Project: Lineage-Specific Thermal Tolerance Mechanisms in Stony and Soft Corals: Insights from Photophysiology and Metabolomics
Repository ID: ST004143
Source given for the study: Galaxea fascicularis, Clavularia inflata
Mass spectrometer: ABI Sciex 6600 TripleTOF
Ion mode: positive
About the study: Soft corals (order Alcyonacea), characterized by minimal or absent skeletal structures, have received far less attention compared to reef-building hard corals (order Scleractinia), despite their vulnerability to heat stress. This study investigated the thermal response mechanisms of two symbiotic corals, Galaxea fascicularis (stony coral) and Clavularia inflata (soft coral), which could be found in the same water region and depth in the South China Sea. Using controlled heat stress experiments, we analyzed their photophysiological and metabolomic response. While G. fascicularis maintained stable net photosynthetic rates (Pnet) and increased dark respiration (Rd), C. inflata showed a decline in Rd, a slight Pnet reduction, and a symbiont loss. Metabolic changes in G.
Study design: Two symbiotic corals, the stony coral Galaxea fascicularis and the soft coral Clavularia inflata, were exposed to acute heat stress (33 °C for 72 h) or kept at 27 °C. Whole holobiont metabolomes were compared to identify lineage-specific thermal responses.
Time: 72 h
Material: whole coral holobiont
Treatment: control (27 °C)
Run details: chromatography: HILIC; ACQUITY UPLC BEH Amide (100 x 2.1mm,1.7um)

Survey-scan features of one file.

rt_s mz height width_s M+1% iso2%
68 769.277 1.4e6 13 - -
68 785.546 1.4e6 3 - -
68 112.051 1.3e6 42 - -
68 133.101 1.2e6 5 - -
68 428.357 1.1e6 8 - -
68 84.064 1.1e6 10 - -
69 410.303 5.1e6 9 - -
69 396.287 1.9e6 9 - -
69 982.689 1.8e6 6 - -
69 401.243 1.4e6 6 - -
69 458.177 1.3e6 36 - -
69 260.209 1.2e6 11 - -
69 450.187 1.1e6 12 - -
70 491.848 4.6e6 5 45 -
70 374.363 4.1e6 7 27 -
70 512.188 4.1e6 14 - -
70 369.264 3.5e6 5 - -
70 415.259 3.0e6 7 - -
70 424.209 1.2e6 4 - -
70 379.261 1.4e7 9 21 -
70 454.365 4.0e6 26 - -
70 601.519 1.3e6 5 - -
70 430.295 1.2e6 3 - -
70 531.497 1.2e6 7 - -
70 352.150 1.1e6 3 - -
70 794.650 1.1e6 14 - -
71 593.276 8.1e6 5 37 -
71 306.134 6.6e6 7 17 -
71 548.504 4.4e6 12 45 -
71 493.354 2.3e6 5 66 -
71 529.383 1.9e6 6 - -
71 468.379 1.4e6 12 - -
71 308.118 1.3e6 7 - -
72 99.055 1.4e7 115 - -
72 85.040 2.8e6 95 - -
72 728.568 2.1e6 14 - -
72 516.478 1.4e6 9 - -
72 285.243 1.3e6 11 - -
72 710.557 1.3e7 14 46 13
72 878.569 1.1e7 26 60 -
72 427.353 3.5e6 16 - -
72 530.493 2.4e6 14 - -
72 290.211 1.4e6 8 - -
72 455.367 1.1e6 13 - -
73 346.332 7.3e6 7 19 -
73 377.269 4.0e6 9 - -
73 513.861 2.5e6 6 57 -
73 689.255 1.3e6 40 - -
73 372.177 1.2e6 7 - -
74 355.248 5.8e6 7 21 -
74 488.214 3.1e6 13 - -
74 812.293 2.9e6 69 - -
74 750.549 1.5e6 15 - -
74 215.129 1.2e6 14 - -
74 180.113 1.1e6 10 - -
74 522.374 1.4e7 7 68 -
74 703.223 8.1e6 66 - -
74 239.149 4.3e6 7 - -
74 363.252 2.9e6 16 - -
74 826.310 2.9e6 51 - -
74 758.593 2.0e6 8 - -
74 508.327 1.5e6 6 - -
74 612.444 1.4e6 7 - -
74 556.348 1.2e6 7 - -
74 561.303 1.1e6 4 - -
74 578.454 1.1e6 5 - -
75 576.447 1.3e7 11 - -
75 277.180 4.1e6 7 - -
75 760.608 2.0e6 7 55 -
75 515.367 2.0e6 6 - -
75 272.258 1.8e6 9 - -
75 614.403 1.6e6 13 - -
75 154.098 1.5e6 9 - -
75 154.061 1.5e6 12 - -
75 171.067 1.2e6 8 - -
75 390.358 1.2e6 5 - -
76 256.264 6.1e6 8 23 -
76 696.541 5.0e6 14 57 -
76 534.489 2.6e6 10 - -
76 828.271 2.3e6 68 - -
76 737.335 1.3e6 56 - -
76 400.415 9.9e6 9 27 -
76 185.092 6.2e6 7 - -
76 164.093 2.9e6 62 - -
76 718.241 2.6e6 60 - -
76 288.253 1.6e6 7 - -
76 676.233 1.2e6 39 - -
77 577.451 5.3e6 12 - -
77 333.129 4.0e6 8 - -
77 880.576 2.4e6 28 - -
77 782.508 2.1e6 13 54 -
77 126.091 1.8e6 66 - -
77 398.399 1.5e6 8 - -
77 551.396 1.4e6 5 - -
77 163.087 1.1e6 18 - -
78 734.593 1.2e7 8 51 19
78 584.414 7.0e6 13 - -
78 562.432 5.7e6 11 30 -
78 429.150 3.0e6 11 - -
78 384.383 1.7e6 9 - -
